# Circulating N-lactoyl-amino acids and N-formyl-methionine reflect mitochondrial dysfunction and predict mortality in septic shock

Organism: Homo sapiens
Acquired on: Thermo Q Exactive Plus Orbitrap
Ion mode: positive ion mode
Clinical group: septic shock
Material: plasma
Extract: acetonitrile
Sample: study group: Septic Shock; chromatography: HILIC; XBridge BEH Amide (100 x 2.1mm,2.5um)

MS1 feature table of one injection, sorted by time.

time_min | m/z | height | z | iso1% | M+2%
4.84 | 175.071 | 1.0e6 | - | - | -
4.84 | 677.180 | 5.2e5 | - | - | -
4.84 | 110.060 | 5.0e5 | - | - | -
4.84 | 72.082 | 4.6e5 | - | - | -
4.84 | 136.043 | 3.5e5 | - | - | -
4.84 | 159.113 | 2.9e5 | - | - | -
4.84 | 187.108 | 1.4e5 | - | - | -
4.84 | 191.103 | 1.1e5 | - | - | -
4.84 | 459.197 | 1.0e5 | - | - | -
4.84 | 103.050 | 8.9e4 | - | - | -
4.84 | 513.207 | 4.9e4 | - | - | -
4.86 | 119.084 | 9.8e5 | 1 | 8 | -
4.86 | 497.081 | 5.0e5 | - | - | -
4.86 | 118.129 | 3.9e5 | - | - | -
4.86 | 129.066 | 3.8e5 | - | - | -
4.86 | 118.072 | 3.4e5 | - | - | -
4.86 | 201.984 | 3.4e5 | - | - | -
4.86 | 118.042 | 3.3e5 | - | - | -
4.86 | 234.027 | 3.3e5 | - | - | -
4.86 | 134.081 | 3.3e5 | - | - | -
4.86 | 643.333 | 2.7e5 | 1 | 44 | -
4.86 | 641.318 | 2.3e5 | - | - | -
4.86 | 118.096 | 2.2e5 | - | - | -
4.86 | 372.140 | 2.1e5 | - | - | -
4.86 | 119.093 | 2.0e5 | - | - | -
4.86 | 157.097 | 1.8e5 | - | - | -
4.86 | 213.085 | 1.5e5 | - | - | -
4.86 | 306.181 | 1.5e5 | - | - | -
4.86 | 373.161 | 1.5e5 | - | - | -
4.86 | 600.114 | 1.4e5 | - | - | -
4.86 | 236.022 | 1.4e5 | - | - | -
4.86 | 439.255 | 1.3e5 | - | - | -
4.86 | 295.165 | 1.1e5 | - | - | -
4.86 | 275.053 | 1.1e5 | - | - | -
4.86 | 645.347 | 1.0e5 | - | - | -
4.86 | 225.207 | 7.6e4 | - | - | -
4.86 | 172.097 | 7.4e4 | - | - | -
4.86 | 121.012 | 7.0e4 | - | - | -
4.86 | 147.113 | 7.0e4 | - | - | -
4.86 | 388.135 | 5.3e4 | - | - | -
4.88 | 120.091 | 1.2e6 | 1 | 7 | -
4.88 | 118.092 | 7.3e5 | - | - | -
4.88 | 453.117 | 5.3e5 | 1 | 19 | -
4.88 | 119.092 | 3.8e5 | - | - | -
4.88 | 315.127 | 3.8e5 | - | - | -
4.88 | 222.079 | 3.5e5 | - | - | -
4.88 | 120.093 | 3.3e5 | - | - | -
4.88 | 98.035 | 2.7e5 | - | - | -
4.88 | 228.098 | 2.3e5 | - | - | -
4.88 | 162.050 | 2.0e5 | - | - | -
4.88 | 260.161 | 1.9e5 | - | - | -
4.88 | 169.061 | 1.7e5 | - | - | -
4.88 | 322.176 | 1.6e5 | - | - | -
4.88 | 96.081 | 1.6e5 | - | - | -
4.88 | 307.096 | 1.6e5 | - | - | -
4.88 | 444.311 | 1.5e5 | - | - | -
4.88 | 315.105 | 1.3e5 | - | - | -
4.88 | 137.027 | 1.1e5 | - | - | -
4.88 | 161.094 | 1.0e5 | - | - | -
4.88 | 170.092 | 8.7e4 | - | - | -
4.88 | 337.142 | 8.6e4 | - | - | -
4.88 | 113.060 | 7.8e4 | - | - | -
4.88 | 433.197 | 7.6e4 | - | - | -
4.88 | 115.051 | 6.8e4 | - | - | -
4.88 | 578.095 | 5.8e4 | - | - | -
4.90 | 523.048 | 1.0e6 | 1 | 14 | 20
4.90 | 773.077 | 9.8e5 | - | - | -
4.90 | 398.033 | 9.1e5 | - | - | -
4.90 | 158.081 | 6.2e5 | - | - | -
4.90 | 493.130 | 5.7e5 | - | - | -
4.90 | 108.011 | 4.9e5 | - | - | -
4.90 | 188.128 | 4.1e5 | - | - | -
4.90 | 167.049 | 4.0e5 | - | - | -
4.90 | 130.050 | 3.2e5 | - | - | -
4.90 | 775.073 | 3.2e5 | - | - | -
4.90 | 273.018 | 2.9e5 | - | - | -
4.90 | 118.130 | 2.9e5 | - | - | -
4.90 | 127.021 | 2.9e5 | - | - | -
4.90 | 115.061 | 2.8e5 | - | - | -
4.90 | 143.049 | 2.5e5 | - | - | -
4.90 | 795.059 | 2.4e5 | - | - | -
4.90 | 176.092 | 1.5e5 | - | - | -
4.90 | 127.019 | 1.3e5 | - | - | -
4.90 | 282.170 | 1.1e5 | - | - | -
4.90 | 400.029 | 1.0e5 | - | - | -
4.90 | 283.082 | 1.0e5 | - | - | -
4.90 | 98.071 | 8.8e4 | - | - | -
4.90 | 187.071 | 7.4e4 | - | - | -
4.90 | 189.124 | 4.8e4 | - | - | -
4.92 | 294.155 | 1.2e6 | - | - | -
4.92 | 251.037 | 6.9e5 | - | - | -
4.92 | 300.175 | 4.4e5 | - | - | -
4.92 | 545.029 | 1.8e5 | - | - | -
4.92 | 501.066 | 1.5e5 | - | - | -
4.92 | 99.067 | 1.3e5 | - | - | -
4.92 | 145.134 | 1.2e5 | - | - | -
4.92 | 97.076 | 5.8e4 | - | - | -
4.92 | 90.055 | 5.4e4 | - | - | -
4.94 | 85.028 | 1.1e6 | - | - | -
4.94 | 254.161 | 9.5e5 | 1 | 15 | -
4.94 | 125.071 | 7.1e5 | - | - | -
4.94 | 174.113 | 5.1e5 | - | - | -
4.94 | 172.074 | 4.6e5 | - | - | -
4.94 | 420.015 | 3.6e5 | - | - | -
4.94 | 184.091 | 1.7e5 | - | - | -
4.94 | 381.106 | 1.6e5 | - | - | -
4.94 | 652.338 | 1.5e5 | - | - | -
4.94 | 328.067 | 1.3e5 | - | - | -
4.94 | 163.978 | 1.2e5 | - | - | -
4.94 | 126.091 | 8.0e4 | - | - | -
4.96 | 146.081 | 9.4e5 | - | - | -
4.96 | 322.157 | 6.0e5 | - | - | -
4.96 | 244.111 | 4.6e5 | - | - | -
4.96 | 475.064 | 2.2e5 | - | - | -
4.96 | 90.091 | 2.0e5 | - | - | -
4.96 | 441.997 | 2.0e5 | - | - | -
4.96 | 332.111 | 1.8e5 | - | - | -
4.96 | 220.118 | 1.3e5 | - | - | -
4.96 | 159.970 | 1.0e5 | - | - | -
4.96 | 360.112 | 9.6e4 | - | - | -
4.96 | 180.102 | 7.7e4 | - | - | -
4.96 | 463.978 | 7.7e4 | - | - | -
4.97 | 196.023 | 8.4e5 | - | - | -
4.97 | 205.121 | 7.0e5 | - | - | -
4.97 | 206.136 | 5.8e5 | - | - | -
4.97 | 407.239 | 4.5e5 | - | - | -
4.97 | 208.140 | 3.1e5 | - | - | -
4.97 | 104.992 | 2.6e5 | - | - | -
4.97 | 350.049 | 2.5e5 | - | - | -
4.97 | 185.960 | 2.3e5 | - | - | -
4.97 | 100.112 | 2.0e5 | - | - | -
4.97 | 221.076 | 1.0e5 | - | - | -
4.97 | 189.031 | 7.5e4 | - | - | -
4.99 | 184.058 | 8.6e5 | - | - | -
4.99 | 230.152 | 6.2e5 | - | - | -
4.99 | 608.312 | 3.7e5 | - | - | -
4.99 | 168.063 | 2.4e5 | - | - | -
4.99 | 201.073 | 1.5e5 | - | - | -
5.01 | 246.095 | 9.1e5 | - | - | -
5.01 | 116.029 | 8.8e5 | - | - | -
5.01 | 204.030 | 6.0e5 | - | - | -
5.01 | 116.084 | 3.8e5 | - | - | -
5.01 | 252.115 | 3.0e5 | - | - | -
5.01 | 167.032 | 3.0e5 | - | - | -
5.01 | 316.982 | 2.3e5 | - | - | -
5.01 | 359.135 | 2.1e5 | - | - | -
5.01 | 386.124 | 1.3e5 | - | - | -
5.03 | 137.071 | 1.1e6 | - | - | -
5.03 | 251.137 | 1.0e6 | - | - | -
5.03 | 184.094 | 1.0e6 | - | - | -
5.03 | 140.068 | 9.3e5 | - | - | -
5.03 | 197.090 | 8.0e5 | - | - | -
5.03 | 231.134 | 7.7e5 | - | - | -
5.03 | 211.069 | 7.5e5 | - | - | -
5.03 | 203.041 | 6.6e5 | - | - | -
5.03 | 167.074 | 4.9e5 | - | - | -
5.03 | 208.094 | 4.7e5 | - | - | -
5.03 | 200.035 | 4.7e5 | - | - | -
5.03 | 195.074 | 4.0e5 | - | - | -
5.03 | 227.064 | 3.3e5 | - | - | -
5.03 | 359.124 | 3.3e5 | - | - | -
5.03 | 290.139 | 3.3e5 | - | - | -
5.03 | 408.073 | 3.2e5 | - | - | -
5.03 | 228.086 | 3.1e5 | - | - | -
5.03 | 193.059 | 2.9e5 | - | - | -
5.03 | 160.037 | 2.7e5 | - | - | -
5.03 | 318.181 | 2.7e5 | - | - | -
5.03 | 134.092 | 2.6e5 | - | - | -
5.03 | 430.161 | 2.3e5 | - | - | -
5.03 | 411.050 | 2.0e5 | - | - | -
5.03 | 131.082 | 1.9e5 | - | - | -
5.03 | 433.237 | 1.7e5 | - | - | -
5.03 | 228.010 | 1.6e5 | - | - | -
5.03 | 295.000 | 1.5e5 | - | - | -
5.03 | 413.096 | 1.1e5 | - | - | -
5.03 | 572.236 | 9.2e4 | - | - | -
5.03 | 195.121 | 8.9e4 | - | - | -
5.05 | 443.166 | 1.1e6 | 1 | 17 | -
5.05 | 158.092 | 6.2e5 | - | - | -
5.05 | 209.062 | 4.0e5 | - | - | -
5.05 | 150.000 | 1.8e5 | - | - | -
5.05 | 286.101 | 1.7e5 | - | - | -
5.05 | 189.087 | 1.5e5 | - | - | -
5.05 | 388.133 | 1.4e5 | - | - | -
5.05 | 263.056 | 1.2e5 | - | - | -
5.05 | 663.299 | 1.2e5 | - | - | -
5.05 | 501.198 | 1.1e5 | - | - | -
5.05 | 136.037 | 1.0e5 | - | - | -
5.05 | 71.072 | 6.7e4 | - | - | -
5.07 | 178.053 | 8.8e5 | - | - | -
5.07 | 397.122 | 7.9e5 | - | - | -
5.07 | 157.097 | 5.5e5 | - | - | -
5.07 | 177.087 | 3.3e5 | - | - | -
5.07 | 288.084 | 3.1e5 | - | - | -
5.07 | 98.060 | 2.6e5 | - | - | -
5.07 | 396.126 | 1.9e5 | - | - | -
5.07 | 221.042 | 1.5e5 | - | - | -
5.07 | 403.142 | 1.2e5 | - | - | -
5.07 | 362.005 | 1.2e5 | - | - | -
5.07 | 219.019 | 8.6e4 | - | - | -
